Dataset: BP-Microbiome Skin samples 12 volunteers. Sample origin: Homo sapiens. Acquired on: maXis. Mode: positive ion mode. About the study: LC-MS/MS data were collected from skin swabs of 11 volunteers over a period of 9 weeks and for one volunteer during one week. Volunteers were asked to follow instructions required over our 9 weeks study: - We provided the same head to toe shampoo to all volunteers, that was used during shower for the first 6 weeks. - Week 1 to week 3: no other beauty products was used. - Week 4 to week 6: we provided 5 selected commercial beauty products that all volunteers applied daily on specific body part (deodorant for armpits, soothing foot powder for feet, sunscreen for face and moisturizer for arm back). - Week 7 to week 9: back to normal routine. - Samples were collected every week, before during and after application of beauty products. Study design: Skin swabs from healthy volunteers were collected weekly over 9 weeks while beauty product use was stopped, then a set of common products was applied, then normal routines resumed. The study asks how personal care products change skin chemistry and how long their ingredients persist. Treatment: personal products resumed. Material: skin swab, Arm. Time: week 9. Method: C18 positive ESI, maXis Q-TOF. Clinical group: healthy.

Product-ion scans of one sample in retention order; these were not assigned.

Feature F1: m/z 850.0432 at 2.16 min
248.9210 537
257.0404 470
317.9403 588
406.6746 554
451.9593 479
644.1295 579
674.0858 579
675.9813 974
807.9938 554
850.0455 999

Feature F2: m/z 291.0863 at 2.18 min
91.0529 355
107.0724 309
139.0392 999
140.0451 293
147.0422 304
156.1090 278
166.9720 335
202.9776 304
205.0931 293
291.0829 515

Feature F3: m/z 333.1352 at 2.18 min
86.0972 435
137.0577 733
149.0589 999
150.0635 279
167.0656 668
211.2018 324
217.0311 253
251.2599 279
275.2015 331
278.8277 578

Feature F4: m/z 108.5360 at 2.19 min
97.5130 336
98.5120 999

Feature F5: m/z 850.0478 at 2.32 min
256.1742 496
403.0864 559
501.1637 448
675.9758 732
676.9996 425
689.5434 433
736.5693 417
807.9987 999
808.9830 433
850.0405 582

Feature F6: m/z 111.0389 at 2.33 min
79.0217 661
86.0161 869
87.0071 856
96.0088 869
97.0273 856
99.0142 999
106.0853 350
109.0148 869

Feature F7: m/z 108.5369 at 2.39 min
75.8815 999
87.0035 847
90.9467 711
98.8976 390

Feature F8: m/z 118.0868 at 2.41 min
99.9462 170
118.0868 999

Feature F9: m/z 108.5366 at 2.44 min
90.9486 507
97.5126 389
98.5090 999
99.5967 166

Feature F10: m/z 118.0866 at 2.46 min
99.9501 185
118.0854 999

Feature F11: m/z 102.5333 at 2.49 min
79.0183 721
84.9629 204
88.0232 999
97.0276 704

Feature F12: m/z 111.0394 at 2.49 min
79.0200 180
87.0030 999
96.0106 506
96.9775 373
97.0323 633
97.1028 120
98.0238 526
99.0148 913
100.1251 440

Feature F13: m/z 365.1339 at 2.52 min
121.1013 337
133.1018 331
164.0821 384
165.0563 377
172.1388 225
207.1081 648
208.8110 536
261.0624 430
360.1682 337
365.1295 999

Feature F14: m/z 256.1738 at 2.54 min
85.0986 495
105.0335 477
117.0922 539
125.0577 451
163.0727 486
165.0997 707
177.0956 469
209.1098 495
229.0963 530
239.1529 999

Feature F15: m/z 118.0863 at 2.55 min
95.0355 328
118.0855 999

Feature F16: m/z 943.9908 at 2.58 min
273.0327 234
283.1734 247
615.0269 208
658.2781 255
817.6221 247
817.6789 191
823.0026 200
893.2946 200
941.4347 196
943.9908 999

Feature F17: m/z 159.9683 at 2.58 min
90.9449 379
97.9746 388
113.9599 431
125.0600 448
131.9758 999
139.1058 388
141.9549 706
159.9645 465

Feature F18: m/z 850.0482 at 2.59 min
185.9550 616
299.9262 360
342.0073 443
426.9375 421
536.0586 436
595.5474 458
644.2610 406
747.1119 390
807.9954 999
850.0432 909

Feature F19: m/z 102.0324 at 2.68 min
79.0182 430
80.5810 400
88.0216 507
88.1775 300
90.5245 999
99.5284 607

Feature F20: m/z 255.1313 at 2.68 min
149.0911 287
163.0790 344
166.0794 442
195.0990 999
195.9422 647
210.0796 319
218.9566 287
231.0139 459
237.2250 360
239.1462 941

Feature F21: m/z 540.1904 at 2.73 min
86.0973 574
120.0884 999
166.0795 574
181.0543 838
224.0634 586
243.0566 643
359.1541 586
379.0426 609
498.5108 838
502.5848 826

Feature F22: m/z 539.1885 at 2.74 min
131.0478 357
155.0800 410
255.9198 370
273.1114 384
313.1124 357
362.1740 370
365.1270 351
407.2199 337
519.6122 377
539.1931 999

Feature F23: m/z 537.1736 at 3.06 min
155.0676 588
177.0969 685
225.1148 500
246.1904 459
337.1073 532
375.1510 637
386.0798 451
425.1891 508
527.0019 628
537.1677 999

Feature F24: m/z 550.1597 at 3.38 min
167.1058 409
237.0546 295
252.0832 290
261.9851 290
341.1549 290
351.1594 325
353.2112 290
417.2190 300
526.9907 571
550.1614 999

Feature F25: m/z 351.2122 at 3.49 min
114.0660 410
209.1126 461
258.0551 453
285.1336 529
291.0211 444
306.2525 444
315.1738 401
324.2124 427
333.2978 555
351.2173 999

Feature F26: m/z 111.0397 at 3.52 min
74.9768 950
87.0035 852
99.0143 901
104.9907 999

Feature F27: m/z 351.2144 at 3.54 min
97.1048 320
104.8645 333
117.1524 450
148.8848 294
171.1022 294
221.1152 294
235.0921 600
315.1137 438
317.1638 392
351.2108 999

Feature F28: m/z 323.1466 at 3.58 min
85.0637 187
145.1033 167
175.0775 212
204.0695 119
207.0793 149
212.9098 131
243.1586 119
284.0804 126
321.3158 139
323.1478 999

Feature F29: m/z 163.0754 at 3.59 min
102.9696 590
105.0375 338
135.0398 425
143.9990 268
145.1033 291
163.0793 999

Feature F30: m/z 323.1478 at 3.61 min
109.0647 339
207.1367 302
213.1595 333
215.1464 314
255.1000 308
266.7493 346
287.1277 320
293.1073 415
298.9113 383
323.1451 999

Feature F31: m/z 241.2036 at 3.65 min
81.0689 156
123.1153 258
127.0911 167
141.1554 255
161.0960 189
164.0794 148
185.1182 198
223.1387 148
225.1118 143
241.2031 999

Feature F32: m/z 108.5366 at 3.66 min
97.5126 442
98.5105 999

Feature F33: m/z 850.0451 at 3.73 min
205.0828 860
214.1968 540
267.0155 434
309.0803 442
335.0941 442
372.0925 508
427.1385 467
523.9671 483
675.9968 442
808.0002 999

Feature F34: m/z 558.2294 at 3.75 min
140.0428 421
140.0676 999
190.0763 266
194.0933 306
221.1566 266
384.8739 277
400.1942 347
471.8334 306
503.1149 335
555.2872 271

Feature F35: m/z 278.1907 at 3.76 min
105.0702 732
149.0221 970
177.1194 900
187.1197 858
198.0600 929
201.0451 999
257.0851 915
259.0779 535

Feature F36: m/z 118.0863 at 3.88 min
89.8674 19
118.0872 999

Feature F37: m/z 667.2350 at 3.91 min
121.0247 310
189.1293 344
205.0420 339
217.0811 379
263.1576 390
335.1343 293
510.1400 299
513.1031 304
604.7711 316
667.2360 999

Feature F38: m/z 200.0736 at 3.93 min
91.0555 435
102.0940 273
134.0207 173
155.0136 999
155.0478 117
156.1414 290
159.9752 262
181.0486 262
183.1458 352
184.1577 301

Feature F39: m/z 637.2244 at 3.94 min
137.0245 520
163.0726 471
209.0838 487
279.1367 479
313.1019 569
353.1887 634
412.8717 544
441.1455 512
627.1644 455
637.2212 999

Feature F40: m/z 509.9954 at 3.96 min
189.0854 639
217.0839 450
237.1025 513
239.0779 657
362.9196 450
393.1349 468
417.1035 450
423.2379 486
501.8225 486
508.2601 999

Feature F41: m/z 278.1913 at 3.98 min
107.0848 883
143.1059 999
159.0487 782
192.9733 766
197.0903 999
218.1102 616
220.9334 915
235.9621 915
260.0900 816
261.0591 915

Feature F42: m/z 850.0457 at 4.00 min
193.0838 294
218.0898 312
252.0327 312
289.1794 298
329.9973 294
466.7304 308
480.6923 303
509.1616 303
808.0034 999
845.9203 298

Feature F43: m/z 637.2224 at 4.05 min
133.0880 475
167.1160 500
230.0934 483
259.1707 548
278.9574 516
374.2238 475
395.2348 508
478.2677 524
635.3389 548
637.2245 999

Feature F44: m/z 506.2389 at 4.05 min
124.0859 279
219.0655 279
229.0813 267
243.0968 259
262.1073 267
277.1243 263
309.1465 999
310.1544 378
337.0001 259
395.0333 267

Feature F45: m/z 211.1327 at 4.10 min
82.0203 682
105.0355 779
137.0594 840
151.9813 597
167.0671 573
172.2247 670
175.0952 999
176.9315 634
193.1500 682
196.0980 634

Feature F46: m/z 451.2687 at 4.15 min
106.0526 999
129.0957 623
140.0687 623
183.1355 594
185.1128 564
189.0854 613
244.1206 713
251.0709 594
415.2283 623
449.2215 732

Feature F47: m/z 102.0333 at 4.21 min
84.9584 279
88.0227 408
97.0315 999

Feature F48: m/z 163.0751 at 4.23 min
84.9666 280
91.0548 328
105.0325 246
163.0778 999

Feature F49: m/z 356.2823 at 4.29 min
123.1134 137
140.1440 119
147.1194 137
228.9158 139
245.1903 117
278.1975 121
321.2019 132
337.2373 121
339.1712 121
356.2773 999

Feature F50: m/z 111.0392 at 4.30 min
74.9734 781
87.0035 841
88.0223 682
92.9904 495
97.0284 613
109.0522 999

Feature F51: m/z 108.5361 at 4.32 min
78.0002 553
86.0069 876
86.0567 138
87.0054 999
89.0102 215
96.0128 907

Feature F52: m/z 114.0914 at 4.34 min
75.5390 112
114.0911 999

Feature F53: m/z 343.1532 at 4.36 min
87.0462 503
109.1000 488
135.1138 527
163.0778 999
203.1392 543
221.1122 456
249.1501 472
262.1845 519
291.1875 858
326.2056 511

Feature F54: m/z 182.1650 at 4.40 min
96.0791 653
121.0663 403
123.0804 500
125.0600 538
138.1251 375
152.9780 384
156.1402 951
159.9677 999
163.9675 336
165.1468 480

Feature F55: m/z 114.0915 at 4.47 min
113.0703 273
113.0957 273
113.8920 246
114.0921 999

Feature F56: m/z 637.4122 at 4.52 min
87.0462 515
146.0964 991
221.1418 999
243.1507 523
281.0531 515
291.6932 640
294.1292 507
401.4281 554
464.2557 515
517.3085 539

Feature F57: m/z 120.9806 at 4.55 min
84.9587 759
88.0245 548
97.0284 511
102.0164 330
102.9717 413
107.0211 623
111.0396 999

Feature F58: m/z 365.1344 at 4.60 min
98.9332 456
123.0782 438
135.0768 535
251.0900 579
262.1782 517
265.1446 412
275.2017 447
303.1088 438
311.2090 500
365.1317 999

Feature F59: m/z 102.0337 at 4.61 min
88.0245 906
88.4540 93
90.5264 371
97.2047 86
99.5288 999

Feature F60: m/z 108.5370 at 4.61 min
87.0035 999
88.0021 688
90.9487 661
96.0109 506

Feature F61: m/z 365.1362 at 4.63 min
123.0406 373
167.0697 297
175.1144 272
189.0008 329
193.0810 430
197.1574 386
287.1681 297
294.8115 310
331.2045 367
365.1398 999

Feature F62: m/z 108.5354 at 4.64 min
90.9467 197
98.5122 999
105.3740 36

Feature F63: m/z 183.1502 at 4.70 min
79.9452 985
97.1342 84
133.9931 408
156.1379 999
159.9645 802
166.0897 704
177.9777 549

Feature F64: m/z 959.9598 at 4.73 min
262.2190 397
292.0737 455
365.2697 532
366.2907 423
377.1948 378
392.9263 333
530.2064 320
648.4357 359
649.0787 371
959.9593 999

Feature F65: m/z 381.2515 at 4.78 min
95.0878 358
146.1084 421
195.1277 339
255.2080 371
265.9738 446
270.1333 371
282.0971 396
325.1167 421
345.2906 352
381.2524 999

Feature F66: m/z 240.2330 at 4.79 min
105.0314 151
133.0788 93
151.0441 119
179.1012 102
184.1728 98
204.1462 98
215.9869 102
217.1278 172
223.1239 116
240.2334 999

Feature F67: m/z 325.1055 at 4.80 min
154.1223 455
193.1362 224
205.0334 395
207.1738 425
249.1500 201
266.0873 686
267.0902 328
267.1585 283
307.2412 388
325.1048 999

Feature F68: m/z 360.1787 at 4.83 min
106.0383 460
163.0754 999
165.0920 707
193.1142 365
229.1595 328
315.1737 314
319.0358 394
327.2117 328
331.2009 438
342.2057 394

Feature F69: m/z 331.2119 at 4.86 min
107.0478 258
124.0881 247
139.0800 243
149.0580 999
167.1031 190
217.0752 216
261.1748 216
261.2037 216
276.2018 194
278.1810 213

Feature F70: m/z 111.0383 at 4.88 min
87.0044 422
88.0235 408
98.0060 471
99.0149 999
105.9953 267
109.0377 464

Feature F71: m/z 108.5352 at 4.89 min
88.1252 113
96.0070 999
100.0138 490

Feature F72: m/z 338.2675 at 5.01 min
123.0825 316
128.1061 225
140.0734 220
163.0574 225
189.1319 247
249.1438 215
277.2202 247
321.3159 197
336.2243 325
338.2655 999

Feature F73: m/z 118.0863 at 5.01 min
101.0242 125
118.0861 999

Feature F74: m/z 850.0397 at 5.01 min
135.0860 564
226.9589 555
235.1323 500
249.1155 740
399.1808 629
617.9684 629
630.3196 564
716.9502 509
804.9666 546
807.9974 999

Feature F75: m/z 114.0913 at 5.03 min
103.0504 215
114.0915 999

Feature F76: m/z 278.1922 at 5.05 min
80.9473 729
88.9577 999
123.0120 808
129.0349 523
147.1122 951
149.0208 792
167.0339 745
202.0782 634
218.0224 745
233.1825 349

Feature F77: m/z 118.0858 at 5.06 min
117.9657 196
118.0364 210
118.0850 999
118.5293 77

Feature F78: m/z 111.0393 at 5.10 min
88.0226 972
89.9391 599
91.0264 866
97.0323 999
99.0143 826
102.8507 533
109.0398 786

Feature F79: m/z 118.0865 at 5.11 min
107.0458 19
118.0875 999

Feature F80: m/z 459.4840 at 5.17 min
149.0984 290
212.2361 301
230.2462 738
231.2521 999
268.0984 340
317.0753 301
326.0190 318
428.2775 290
441.3346 324
459.4795 590

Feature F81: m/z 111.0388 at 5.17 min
87.0035 408
88.0208 999
97.0108 396
97.0294 443
99.0113 798

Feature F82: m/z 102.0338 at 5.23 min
88.0211 999
91.0302 580
97.0265 864

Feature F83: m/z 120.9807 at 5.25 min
78.2954 46
90.5264 279
99.5323 736
100.0317 999
113.5676 132
120.9810 426

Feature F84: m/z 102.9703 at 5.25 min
91.0321 982
93.0211 999
97.0279 897

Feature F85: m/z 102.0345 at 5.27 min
88.5214 555
90.5273 435
95.5324 478
97.0305 555
99.5285 999

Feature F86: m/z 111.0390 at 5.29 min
87.8959 685
88.0227 504
97.0305 999
100.0099 657
100.0338 523
102.0319 599

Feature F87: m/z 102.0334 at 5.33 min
82.0312 304
88.0227 999

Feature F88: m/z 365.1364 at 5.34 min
90.9753 429
190.1286 297
192.8438 382
216.9758 343
248.9747 320
309.1401 297
321.9509 359
347.2332 406
348.2526 429
365.1349 999

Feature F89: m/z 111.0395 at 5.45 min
79.0183 775
88.0208 745
92.9617 507
97.0269 999
99.0183 984
106.0363 760

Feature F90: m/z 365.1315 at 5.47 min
99.1172 247
197.9733 242
239.1293 560
257.1431 484
258.1509 242
275.1526 999
276.1571 378
293.1699 353
330.2628 272
347.1232 288

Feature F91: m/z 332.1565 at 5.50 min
99.0934 85
105.0294 76
148.9877 999
149.0186 85
149.0601 223
155.1147 89
195.0972 75
269.2630 75
330.3126 92
332.1550 76

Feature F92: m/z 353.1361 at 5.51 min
90.9088 39
107.1260 39
151.0943 271
201.1607 180
205.1672 354
235.2055 251
314.9162 445
327.9709 264
348.6567 303
353.1397 999

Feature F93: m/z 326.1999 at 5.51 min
109.0626 283
144.0346 635
171.1282 310
183.1722 999
183.2029 283
200.2032 324
227.1567 292
293.2196 373
308.2901 544
326.1984 643

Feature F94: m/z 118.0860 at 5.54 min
91.9791 10
118.0872 999

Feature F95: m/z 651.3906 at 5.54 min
121.1035 194
243.2519 274
308.2912 300
326.1977 999
326.3026 243
327.2034 331
337.1049 911
338.1075 305
339.2428 220
344.3188 388

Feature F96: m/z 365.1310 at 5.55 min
122.1009 273
239.1287 312
257.1427 435
258.1542 318
275.1641 558
276.1546 307
277.1973 262
293.1602 290
313.1901 318
365.1332 999

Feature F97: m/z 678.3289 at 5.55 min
148.9854 103
259.7312 105
332.1666 141
333.1488 114
337.1047 313
353.1348 999
354.1468 135
365.1364 260
366.1485 114
675.2687 107

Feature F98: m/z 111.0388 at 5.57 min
87.0128 475
91.9067 344
99.0124 835
100.0138 999
100.0476 852
111.0376 884

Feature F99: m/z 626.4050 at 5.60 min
189.9641 243
257.1491 432
311.1284 310
326.1985 945
327.2002 266
337.1053 999
338.1055 338
362.1819 270
478.0159 257
590.9285 248

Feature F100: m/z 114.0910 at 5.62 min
95.0433 250
114.0917 999
